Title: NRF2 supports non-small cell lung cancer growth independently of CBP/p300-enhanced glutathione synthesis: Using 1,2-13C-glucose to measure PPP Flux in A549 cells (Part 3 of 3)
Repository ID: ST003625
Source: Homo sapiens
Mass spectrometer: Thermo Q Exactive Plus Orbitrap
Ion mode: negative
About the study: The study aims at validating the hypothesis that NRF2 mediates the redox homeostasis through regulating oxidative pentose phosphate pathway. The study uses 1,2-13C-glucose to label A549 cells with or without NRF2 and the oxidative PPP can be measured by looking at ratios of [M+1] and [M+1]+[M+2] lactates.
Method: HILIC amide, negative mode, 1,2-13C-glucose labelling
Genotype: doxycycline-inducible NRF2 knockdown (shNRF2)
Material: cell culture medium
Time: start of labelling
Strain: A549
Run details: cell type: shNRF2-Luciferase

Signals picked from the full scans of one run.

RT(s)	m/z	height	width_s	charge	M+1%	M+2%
223	143.990	2.2e5	15	-	-	-
223	418.057	1.1e5	10	-	-	-
223	102.055	9.1e4	5	-	-	-
223	202.072	7.3e4	3	-	-	-
224	117.928	1.3e6	3	-	-	-
224	248.986	2.4e5	13	-	-	-
224	217.011	1.8e5	8	-	-	-
224	448.079	1.1e5	5	-	-	-
224	363.057	1.4e5	6	2	39	-
224	415.076	1.4e5	4	-	-	-
224	213.149	1.4e5	21	-	-	-
224	300.010	1.2e5	15	-	-	-
224	185.081	7.2e4	26	-	-	-
224	196.909	9.4e4	26	-	-	-
224	294.982	8.0e4	5	-	-	-
224	201.076	7.8e4	6	-	-	-
225	117.928	1.3e6	1	-	-	-
225	141.070	2.5e5	5	-	-	-
225	249.100	1.9e5	14	-	-	-
225	66.009	8.3e4	21	-	-	-
225	173.045	7.7e5	5	1	15	-
225	283.228	7.1e4	6	-	-	-
225	161.913	7.1e4	9	-	-	-
225	125.899	2.1e5	3	-	-	-
225	301.035	7.7e4	10	-	-	-
225	188.056	3.3e5	4	-	-	-
225	355.065	1.6e5	7	-	-	-
225	140.960	1.5e5	2	-	-	-
225	112.998	8.3e4	11	-	-	-
226	141.010	2.7e5	9	-	-	-
226	159.065	2.5e5	4	-	-	-
226	116.923	8.4e4	6	-	-	-
226	116.933	2.8e5	4	-	-	-
226	121.029	6.0e5	1	-	-	-
226	237.951	1.3e5	26	-	-	-
226	463.013	1.2e5	14	-	-	-
226	315.928	1.1e5	3	-	-	-
226	155.946	8.2e4	8	-	-	-
226	141.025	7.1e4	5	-	-	-
226	141.023	2.0e5	7	-	-	-
226	339.327	8.4e4	28	-	-	-
227	117.927	1.4e6	3	-	-	-
227	141.011	2.6e5	5	-	-	-
227	125.899	2.2e5	2	-	-	-
227	187.060	1.5e5	5	-	-	-
228	115.039	6.1e5	29	-	-	-
228	116.933	2.5e5	2	-	-	-
228	327.057	1.4e5	9	-	-	-
228	321.064	9.5e4	2	-	-	-
228	141.070	2.5e5	4	-	-	-
228	131.070	9.8e4	30	-	-	-
228	60.019	2.4e5	3	-	-	-
228	387.026	1.2e5	11	-	-	-
229	119.946	1.6e5	15	-	-	-
229	241.181	8.5e4	6	-	-	-
229	125.899	2.2e5	2	-	-	-
229	364.727	9.3e4	6	-	-	-
230	116.933	2.7e5	3	-	-	-
230	146.907	1.4e5	2	-	-	-
230	165.021	9.0e4	5	-	-	-
230	299.056	4.1e5	4	-	-	-
230	381.009	3.0e5	15	-	-	-
230	140.961	2.2e5	3	-	-	-
230	61.971	1.7e5	3	-	-	-
230	248.844	1.6e5	3	-	-	-
230	135.055	7.7e4	5	-	-	-
230	216.897	7.1e4	5	-	-	-
230	134.046	3.2e5	60	-	-	-
230	141.011	2.4e5	7	-	-	-
230	95.979	9.6e4	10	-	-	-
231	145.050	1.1e6	8	-	-	-
231	420.073	2.6e5	14	1	35	-
231	223.038	8.8e5	13	2	33	-
231	201.996	2.4e5	3	-	-	-
231	268.094	7.8e4	2	-	-	-
231	176.843	7.5e4	15	-	-	-
231	115.003	3.4e5	26	-	-	-
231	130.991	2.0e5	5	-	-	-
231	125.899	1.7e5	3	-	-	-
231	300.060	8.7e4	4	-	-	-
231	284.920	7.4e4	4	-	-	-
231	99.007	7.3e5	3	-	-	-
231	61.019	2.0e5	8	-	-	-
231	290.985	1.0e5	3	-	-	-
231	146.053	1.0e5	8	-	-	-
231	368.962	7.9e4	2	-	-	-
232	216.944	1.7e5	2	-	-	-
232	140.963	1.9e5	3	-	-	-
232	327.087	1.8e5	4	-	-	-
232	456.091	1.7e5	2	-	-	-
232	328.071	1.5e5	5	-	-	-
232	363.096	1.1e5	2	-	-	-
232	355.081	8.7e4	5	-	-	-
232	462.108	8.3e4	2	-	-	-
232	141.055	7.8e4	6	-	-	-
232	103.002	5.8e5	6	-	-	-
232	134.894	3.6e5	4	-	-	-
232	161.045	3.3e5	6	-	-	-
232	248.986	2.6e5	7	-	-	-
232	369.097	1.3e5	5	-	-	-
232	314.030	8.3e4	1	-	-	-
232	433.205	1.1e6	2	1	20	-
232	298.102	1.0e6	3	1	13	-
232	154.098	8.5e5	2	1	10	-
232	390.065	7.9e5	2	1	18	7
232	217.096	6.9e5	2	-	-	-
232	198.088	5.8e5	2	1	10	-
232	455.187	5.1e5	2	1	21	-
232	172.108	4.2e5	2	-	-	-
232	432.111	2.4e5	2	-	-	-
232	238.081	1.4e5	3	-	-	-
232	189.076	1.1e5	2	-	-	-
232	189.040	1.1e5	3	-	-	-
232	468.042	1.0e5	2	-	-	-
232	144.066	1.0e5	6	-	-	-
232	145.061	9.0e4	2	-	-	-
232	178.842	8.4e4	4	-	-	-
232	87.019	8.2e4	11	-	-	-
232	166.014	8.1e4	3	-	-	-
232	496.161	7.2e4	4	-	-	-
233	330.032	5.3e5	7	1	17	-
233	374.088	3.9e5	3	-	-	-
233	302.055	2.2e5	6	-	-	-
233	380.105	2.0e5	3	-	-	-
233	402.100	2.0e5	2	-	-	-
233	484.142	1.9e5	2	-	-	-
233	159.029	1.5e5	11	-	-	-
233	87.055	1.2e5	2	-	-	-
233	175.060	1.1e5	3	-	-	-
233	187.024	1.0e5	4	-	-	-
233	155.070	8.1e4	21	-	-	-
233	266.046	7.5e4	16	-	-	-
233	398.124	4.1e5	4	1	18	-
233	425.124	3.1e5	4	1	29	-
233	311.039	2.3e5	17	-	-	-
233	247.990	2.2e5	5	-	-	-
233	208.028	2.0e5	3	-	-	-
233	141.070	2.0e5	4	-	-	-
233	82.029	1.9e5	82	-	-	-
233	302.080	1.6e5	2	-	-	-
233	136.891	1.1e5	4	-	-	-
233	325.311	1.0e5	7	-	-	-
233	538.095	9.1e4	2	-	-	-
233	331.126	7.4e4	4	-	-	-
233	203.056	7.1e4	4	-	-	-
233	348.042	2.5e5	10	-	-	-
233	173.117	7.0e4	3	-	-	-
233	278.001	7.0e5	17	-	-	-
233	131.034	6.7e5	3	-	-	-
233	286.044	2.8e5	6	-	-	-
233	354.086	1.3e5	6	-	-	-
234	88.039	3.5e5	5	-	-	-
234	380.159	3.2e5	2	-	-	-
234	96.969	1.4e5	19	-	-	-
234	196.902	1.9e5	31	-	-	-
234	208.032	1.8e5	6	-	-	-
234	234.958	7.1e4	8	-	-	-
234	120.019	1.0e5	22	-	-	-
234	270.889	7.8e4	3	-	-	-
235	241.051	1.4e5	6	-	-	-
235	125.899	1.3e5	3	-	-	-
235	201.043	1.3e5	6	-	-	-
235	241.181	1.1e5	12	-	-	-
235	117.928	1.3e6	6	-	-	-
235	118.926	3.6e5	64	-	-	-
235	435.084	2.7e5	6	1	38	-
235	141.011	2.0e5	8	-	-	-
235	416.581	7.7e4	2	-	-	-
235	116.923	7.5e4	2	-	-	-
235	310.036	1.0e6	26	-	-	-
235	401.078	1.5e5	3	-	-	-
235	122.024	8.8e4	7	-	-	-
235	145.086	7.6e4	27	-	-	-
235	272.883	8.4e5	31	-	-	-
235	121.040	1.9e5	4	-	-	-
235	237.952	1.1e5	3	-	-	-
235	216.991	9.0e4	2	-	-	-
235	199.097	7.9e4	7	-	-	-
235	402.086	7.5e4	7	-	-	-
236	217.038	1.3e5	5	-	-	-
236	216.899	8.2e4	7	-	-	-
236	140.962	2.1e5	7	-	-	-
236	248.846	1.9e5	7	-	-	-
236	286.912	1.5e5	13	-	-	-
236	119.946	1.2e5	13	-	-	-
236	130.050	1.1e5	9	-	-	-
236	141.023	8.1e4	8	-	-	-
236	447.084	1.4e6	11	1	26	-
237	116.933	2.8e5	3	-	-	-
237	125.899	2.0e5	3	-	-	-
237	183.102	7.2e4	7	-	-	-
237	137.026	7.1e4	4	-	-	-
237	141.071	1.5e5	2	-	-	-
237	85.003	7.7e4	9	-	-	-
237	94.979	8.4e5	87	-	-	-
237	138.970	4.6e5	2	-	-	-
237	333.562	1.5e5	9	-	-	-
237	95.979	1.1e5	12	-	-	-
237	234.976	1.0e5	14	-	-	-
237	179.047	9.3e4	1	-	-	-
237	92.024	7.6e4	14	-	-	-
237	295.920	7.4e4	7	-	-	-
237	141.010	1.8e5	5	-	-	-
237	121.040	1.3e5	5	-	-	-
237	449.063	1.0e5	6	-	-	-
238	154.946	7.9e5	31	-	-	-
238	420.092	2.0e5	12	-	-	-
238	115.920	1.5e5	16	-	-	-
238	366.548	1.5e5	4	-	-	-
238	311.567	8.4e4	7	-	-	-
238	127.000	1.3e6	3	-	-	-
238	118.926	3.4e5	2	-	-	-
238	381.009	2.7e5	13	1	16	-
238	356.560	2.4e5	7	-	-	-
238	248.986	2.2e5	4	-	-	-
238	273.883	1.9e5	29	-	-	-
239	117.928	1.2e6	3	-	-	-
239	174.954	4.4e5	21	-	-	-
239	463.013	1.4e5	12	-	-	-
239	456.996	1.4e5	4	-	-	-
239	147.029	1.0e5	4	-	-	-
240	356.059	8.0e5	9	-	-	-
240	274.880	1.1e5	12	-	-	-
240	198.990	1.0e5	20	-	-	-
240	327.063	8.9e5	8	1	17	-
240	118.926	3.1e5	2	-	-	-
240	116.933	3.0e5	3	-	-	-
240	125.899	2.3e5	4	-	-	-
240	297.153	7.2e4	14	-	-	-
240	314.930	2.5e5	32	-	-	-
240	305.023	2.2e5	12	-	-	-
240	365.055	1.4e5	8	-	-	-
240	148.969	9.2e4	7	-	-	-
240	116.923	8.2e4	5	-	-	-
240	178.983	7.7e4	13	-	-	-
240	195.905	7.2e5	32	-	-	-
240	114.935	6.1e5	8	-	-	-
240	156.997	5.8e5	28	-	-	-
240	98.971	3.8e5	11	-	-	-
240	257.015	1.6e5	24	-	-	-
240	209.040	1.6e5	4	-	-	-
240	217.107	7.5e4	8	-	-	-
241	274.980	8.5e4	16	-	-	-
241	155.008	7.4e4	2	-	-	-
241	290.894	7.3e4	14	-	-	-
241	160.024	7.3e4	3	-	-	-
241	127.000	1.1e6	2	-	-	-
241	135.944	3.0e5	40	-	-	-
241	425.071	1.1e5	3	-	-	-
241	334.064	9.6e4	9	-	-	-
241	116.968	9.5e4	8	-	-	-
241	96.975	6.7e5	16	-	-	-
241	174.933	7.8e4	30	-	-	-
241	163.519	7.5e4	5	-	-	-
242	141.070	1.8e5	9	-	-	-
242	249.100	1.7e5	9	-	-	-
242	141.010	1.7e5	5	-	-	-
242	355.978	1.2e5	14	-	-	-
242	350.861	1.4e5	5	-	-	-
242	137.026	7.9e4	5	-	-	-
242	116.923	7.5e4	4	-	-	-
242	118.926	3.4e5	6	-	-	-
242	192.911	2.7e5	30	-	-	-
242	121.040	1.5e5	6	-	-	-
242	428.064	7.2e4	2	-	-	-
243	248.843	1.3e5	3	-	-	-
243	365.389	1.2e5	6	-	-	-
243	417.575	1.2e5	4	-	-	-
243	292.946	1.7e5	22	-	-	-
243	116.971	1.1e5	8	-	-	-
244	127.000	1.2e6	3	-	-	-
244	173.957	6.1e5	40	-	-	-
244	125.899	2.4e5	5	-	-	-
244	74.023	1.6e5	5	-	-	-
244	233.924	9.0e4	8	-	-	-
244	373.083	8.6e4	20	-	-	-
244	217.105	7.6e4	7	-	-	-
244	161.913	7.8e4	11	-	-	-
244	425.070	7.4e4	3	-	-	-
244	277.713	7.1e4	9	-	-	-
245	342.567	4.9e5	6	2	42	-
245	237.951	1.3e5	8	-	-	-
245	371.570	1.2e5	5	-	-	-
245	248.986	1.9e5	4	-	-	-
245	146.045	9.6e4	6	-	-	-
245	127.896	1.3e5	25	-	-	-
245	154.995	7.3e4	3	-	-	-
246	141.023	1.2e5	2	-	-	-
246	352.058	7.9e4	6	-	-	-
246	317.030	7.7e4	4	-	-	-
246	116.933	3.5e5	8	-	-	-
246	125.899	2.1e5	2	-	-	-
246	141.010	1.7e5	8	-	-	-
246	216.991	9.2e4	14	-	-	-
246	155.946	1.0e5	22	-	-	-
246	155.008	8.0e4	1	-	-	-
246	171.957	7.1e4	15	-	-	-
247	423.589	1.3e5	2	2	70	-
247	355.065	7.2e4	5	-	-	-
247	217.011	1.6e5	4	-	-	-
247	137.035	1.2e5	12	-	-	-
247	126.055	8.0e4	23	-	-	-
247	197.993	1.2e5	29	-	-	-
247	151.062	1.5e5	9	-	-	-
247	248.846	1.5e5	10	-	-	-
247	396.983	1.4e5	6	-	-	-
248	118.050	1.7e5	6	-	-	-
248	140.962	1.6e5	9	-	-	-
248	165.040	7.2e4	3	-	-	-
248	176.843	7.2e4	16	-	-	-
248	125.899	2.5e5	8	-	-	-
248	88.003	7.3e4	16	-	-	-
248	162.939	7.6e5	3	-	-	-
248	145.061	2.9e5	4	-	-	-
248	311.296	9.5e4	4	-	-	-
248	139.975	8.7e4	3	-	-	-
248	142.974	4.9e5	3	-	-	-
248	238.994	1.5e5	4	-	-	-
248	127.050	1.1e5	5	-	-	-
248	101.980	9.7e4	5	-	-	-
248	195.050	8.4e4	6	-	-	-
248	270.935	7.8e4	4	-	-	-
248	412.957	7.7e4	4	-	-	-
249	159.964	7.6e4	3	-	-	-
249	314.980	3.5e5	4	-	-	-
249	248.986	1.9e5	2	-	-	-
249	72.992	1.9e5	26	-	-	-
249	320.997	8.4e4	5	-	-	-
249	375.027	1.7e5	3	-	-	-
249	141.069	1.3e5	2	-	-	-
249	328.066	8.0e4	2	-	-	-
250	143.990	2.1e5	20	-	-	-
250	122.023	9.0e4	4	-	-	-
250	237.364	1.5e5	2	-	-	-
250	216.900	7.9e4	9	-	-	-
251	232.979	8.8e5	40	-	-	-
251	248.986	1.7e5	3	-	-	-
251	169.072	8.6e4	13	-	-	-
251	255.196	8.1e4	24	-	-	-
251	165.021	7.3e4	5	-	-	-
251	478.986	7.2e4	5	-	-	-
251	99.006	2.7e5	2	-	-	-
251	402.578	1.2e5	6	-	-	-
251	237.030	3.0e5	6	-	-	-
251	367.040	1.8e5	5	2	36	-
251	222.366	8.3e4	5	-	-	-
252	154.946	7.1e5	10	-	-	-
252	60.031	1.5e5	2	-	-	-
252	234.921	7.7e4	18	-	-	-
252	157.005	1.6e5	40	-	-	-
252	409.591	8.9e4	6	-	-	-
252	116.933	3.4e5	5	-	-	-
252	246.936	7.3e4	10	-	-	-
253	381.009	2.0e5	4	-	-	-
253	305.023	1.5e5	5	-	-	-
253	387.026	9.4e4	3	-	-	-
253	135.970	4.6e5	14	-	-	-
253	215.032	3.7e5	2	-	-	-
253	350.028	1.4e5	4	-	-	-
253	154.994	1.4e5	7	-	-	-
253	222.061	1.1e5	2	-	-	-
253	279.000	8.6e4	5	-	-	-
253	463.013	8.4e4	4	-	-	-
253	363.578	7.4e4	5	-	-	-
253	179.055	1.2e6	2	1	10	-
253	278.001	5.8e5	6	-	-	-
253	132.922	3.9e5	41	-	-	-
253	242.052	2.5e5	2	-	-	-
253	302.055	1.7e5	3	-	-	-
253	217.029	1.7e5	2	-	-	-
253	104.034	1.2e5	6	-	-	-
253	456.996	9.6e4	3	-	-	-
253	142.025	8.6e4	2	-	-	-
253	148.906	8.5e4	19	-	-	-
253	333.562	8.0e4	3	-	-	-
253	295.920	7.4e4	5	-	-	-
253	313.931	6.7e5	5	-	-	-
253	355.978	1.2e5	5	-	-	-
254	130.991	2.4e5	4	-	-	-
254	135.019	1.1e5	22	-	-	-
254	278.981	1.0e5	2	-	-	-
254	183.102	7.3e4	9	-	-	-
254	131.045	1.8e5	6	-	-	-
254	164.020	1.7e5	4	-	-	-
254	365.055	9.1e4	6	3	85	-
254	378.058	8.9e4	2	-	-	-
254	391.908	1.1e5	4	1	39	-
255	239.871	4.5e5	5	-	-	-
255	159.893	3.4e5	6	-	-	-
255	60.031	1.9e5	3	-	-	-
255	256.961	1.8e5	3	-	-	-
255	303.013	8.6e4	6	-	-	-
255	119.528	8.4e4	6	-	-	-
255	155.070	7.0e4	7	-	-	-
255	238.870	9.9e5	5	-	-	-
255	162.893	5.5e5	6	-	-	-
255	242.873	4.6e5	4	-	-	-
255	160.892	4.3e5	5	-	-	-
255	156.894	3.6e5	5	-	-	-
255	141.523	2.8e5	5	-	-	-
